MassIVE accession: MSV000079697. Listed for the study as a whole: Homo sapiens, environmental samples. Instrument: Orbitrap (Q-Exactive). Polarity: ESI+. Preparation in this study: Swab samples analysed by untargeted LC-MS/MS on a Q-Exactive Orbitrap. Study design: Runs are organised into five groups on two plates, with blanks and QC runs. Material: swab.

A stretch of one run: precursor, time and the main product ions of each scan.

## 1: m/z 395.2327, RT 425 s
* 85.0771[133]
* 87.0450[92]
* 89.0612[87]
* 110.0724[114]
* 116.9732[262]
* 116.9857[136]
* 118.9113[80]
* 131.0016[87]
* 158.9970[306]
* 159.0332[93]
* 173.0134[333]
* 174.9899[619]
* 176.9881[110]
* 177.0073[174]
* 179.0029[96]
* 185.0127[128]
* 187.0288[288]
* 189.0082[617]
* 195.0690[97]
* 197.0627[88]
* 203.0234[177]
* 209.0854[97]
* 303.2342[301]
* 313.1707[101]
* 315.1670[94]
* 331.1783[837]
* 332.1850[144]
* 333.1762[122]
* 349.1943[697]
* 349.2412[999]
* 350.1995[158]
* 350.2435[330]
* 351.1885[109]
* 355.8901[84]

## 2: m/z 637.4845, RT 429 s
* 85.0770[31]
* 89.0610[38]
* 177.1304[147]
* 191.1093[136]
* 219.1057[124]
* 233.1900[488]
* 234.1969[50]
* 237.1148[121]
* 273.1880[35]
* 293.1562[62]
* 295.1688[258]
* 296.1778[55]
* 339.1649[62]
* 349.2220[173]
* 351.2350[48]
* 377.2157[53]
* 395.2276[40]
* 405.2976[68]
* 433.2794[72]
* 434.2839[37]
* 451.2886[70]
* 465.2399[35]
* 563.4113[227]
* 564.4194[54]
* 591.4850[67]
* 619.3763[88]
* 619.4708[999]
* 620.4750[621]
* 621.4883[59]

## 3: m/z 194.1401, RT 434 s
* 83.0617[284]
* 85.0766[462]
* 89.0602[211]
* 95.0609[246]
* 97.0765[391]
* 98.0728[238]
* 108.0562[164]
* 109.0765[309]
* 110.0717[578]
* 111.0803[210]
* 111.0920[706]
* 112.0873[999]
* 114.1029[139]
* 122.0730[180]
* 123.0682[131]
* 124.0871[268]
* 126.1044[141]
* 135.0445[131]
* 135.0918[145]
* 136.0870[836]
* 137.1091[218]
* 138.1027[323]
* 149.0842[474]
* 150.0666[229]
* 150.1027[274]
* 151.0998[324]
* 152.0949[190]
* 152.1203[320]
* 153.0771[204]
* 153.1134[588]
* 154.0992[136]
* 167.0927[136]
* 177.1133[646]
* 178.1364[188]
* 179.1320[193]
* 194.1431[706]

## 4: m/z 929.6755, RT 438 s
* 79.0114[36]
* 124.0454[33]
* 151.1000[32]
* 169.0099[36]
* 313.3115[33]
* 602.1888[38]
* 929.6737[999]

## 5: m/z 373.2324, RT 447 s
* 80.9491[43]
* 90.9771[898]
* 109.0771[49]
* 119.9147[34]
* 327.2267[999]
* 328.2361[190]
* 373.2358[353]

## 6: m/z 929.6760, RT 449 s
* 75.9091[20]
* 243.9080[26]
* 609.5427[30]
* 657.8499[30]
* 929.6718[999]

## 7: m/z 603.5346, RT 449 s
* 75.8726[35]
* 87.0451[68]
* 117.0921[50]
* 177.1290[69]
* 207.1030[67]
* 290.9633[41]
* 344.8389[39]
* 515.1383[49]
* 603.5304[999]

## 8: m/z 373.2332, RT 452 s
* 85.0773[49]
* 90.9771[712]
* 110.0722[31]
* 158.9653[41]
* 203.8349[28]
* 244.9568[31]
* 327.2269[999]
* 328.2347[194]
* 373.2368[302]

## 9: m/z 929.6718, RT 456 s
* 112.0463[23]
* 131.0355[31]
* 246.0685[28]
* 755.6451[30]
* 929.6740[999]

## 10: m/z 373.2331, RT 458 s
* 80.9488[25]
* 90.9772[648]
* 110.0726[26]
* 220.0645[22]
* 327.1922[63]
* 327.2269[999]
* 328.2301[225]
* 373.2358[257]

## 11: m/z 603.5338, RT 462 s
* 85.1023[46]
* 87.0453[31]
* 89.0611[114]
* 90.9777[67]
* 112.9953[30]
* 117.0915[33]
* 128.9547[66]
* 133.0867[34]
* 158.9657[49]
* 177.1297[39]
* 226.9528[54]
* 258.2409[30]
* 423.7066[31]
* 479.7663[36]
* 603.5322[999]

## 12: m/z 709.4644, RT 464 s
* 80.9487[28]
* 90.9772[73]
* 146.9836[17]
* 158.9656[17]
* 216.9258[43]
* 226.9534[20]
* 243.1245[18]
* 279.0605[93]
* 287.1500[17]
* 295.2269[19]
* 313.2391[23]
* 323.0927[116]
* 339.2560[21]
* 357.2617[211]
* 358.2724[57]
* 367.1192[51]
* 383.2834[43]
* 401.2865[219]
* 402.2981[55]
* 419.2231[22]
* 445.3157[123]
* 446.3276[42]
* 489.3506[48]
* 551.3075[20]
* 561.4091[18]
* 641.3889[64]
* 641.8874[24]
* 642.3889[21]
* 643.4011[19]
* 676.4166[107]
* 676.9261[23]
* 686.7985[173]
* 687.1356[269]
* 687.4695[208]
* 687.8041[120]
* 709.4595[999]

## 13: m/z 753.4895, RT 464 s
* 80.9490[27]
* 82.9462[51]
* 89.0607[44]
* 90.9773[141]
* 146.9837[19]
* 158.9645[111]
* 216.9264[81]
* 218.9233[82]
* 226.9519[183]
* 243.1234[19]
* 279.0646[82]
* 323.0865[230]
* 339.2545[35]
* 357.2614[167]
* 367.0738[20]
* 367.1121[91]
* 401.2872[228]
* 402.3001[53]
* 411.1432[27]
* 445.3133[163]
* 446.3207[29]
* 489.3373[84]
* 533.3750[57]
* 617.8958[21]
* 619.3734[19]
* 670.4074[19]
* 685.4203[66]
* 685.9178[60]
* 686.4154[44]
* 687.4365[57]
* 719.4446[20]
* 719.9453[19]
* 720.4370[136]
* 720.9381[117]
* 721.4543[28]
* 753.4843[999]

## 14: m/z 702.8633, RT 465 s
* 80.9485[11]
* 90.9771[346]
* 158.9641[432]
* 159.9673[11]
* 216.9224[15]
* 226.9514[999]
* 227.9548[39]
* 294.9385[67]
* 362.9261[214]
* 363.9288[14]
* 430.9132[75]
* 670.3952[31]

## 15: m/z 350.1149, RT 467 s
* 90.9772[23]
* 121.9664[14]
* 138.9926[22]
* 204.0184[11]
* 210.0088[16]
* 227.0352[77]
* 228.0190[51]
* 229.0145[62]
* 229.0340[13]
* 230.0177[21]
* 231.0121[13]
* 245.0455[14]
* 251.0351[24]
* 268.0616[999]
* 269.0652[129]
* 270.0598[330]
* 292.0605[15]
* 309.0882[422]
* 310.0956[62]
* 311.0863[144]
* 350.1160[10]

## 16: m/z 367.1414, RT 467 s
* 80.9485[36]
* 82.9455[28]
* 90.9772[56]
* 116.9720[10]
* 121.9661[13]
* 138.9928[80]
* 140.9910[30]
* 158.9637[11]
* 204.0197[11]
* 210.0084[20]
* 227.0353[86]
* 228.0191[38]
* 228.0389[11]
* 229.0136[41]
* 229.0337[25]
* 230.0170[15]
* 231.0133[15]
* 244.0618[72]
* 246.0604[25]
* 251.0346[14]
* 268.0616[999]
* 269.0650[146]
* 270.0598[392]
* 309.0882[754]
* 310.0913[139]
* 311.0863[296]
* 317.8744[18]
* 340.8027[21]
* 358.8125[14]

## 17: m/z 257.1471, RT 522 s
* 84.9608[17]
* 116.9273[13]
* 140.0681[999]
* 141.0731[32]
* 157.0019[14]
* 180.8897[18]
* 194.9458[35]
* 197.8909[111]
* 203.8853[19]
* 213.8871[20]
* 215.9044[62]
* 217.9619[61]
* 233.7419[18]
* 234.9555[81]
* 253.8808[131]

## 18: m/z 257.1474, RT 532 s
* 84.9609[21]
* 89.0610[21]
* 108.8581[14]
* 140.0682[999]
* 140.9691[15]
* 141.0729[29]
* 180.8894[20]
* 194.9458[17]
* 195.8791[21]
* 197.8930[33]
* 215.9040[33]
* 217.9615[32]
* 233.9364[16]
* 234.9558[109]
* 241.8852[26]
* 253.8808[128]
* 257.1511[74]

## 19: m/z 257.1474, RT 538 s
* 113.9256[17]
* 140.0683[999]
* 141.0733[24]
* 151.0356[16]
* 165.9688[15]
* 182.9243[15]
* 194.9461[22]
* 197.8926[54]
* 213.8887[29]
* 215.9036[29]
* 217.9624[70]
* 218.9312[29]
* 228.9160[25]
* 233.8957[22]
* 234.9335[24]
* 234.9555[101]
* 253.8594[27]
* 253.8848[108]
* 257.1511[106]
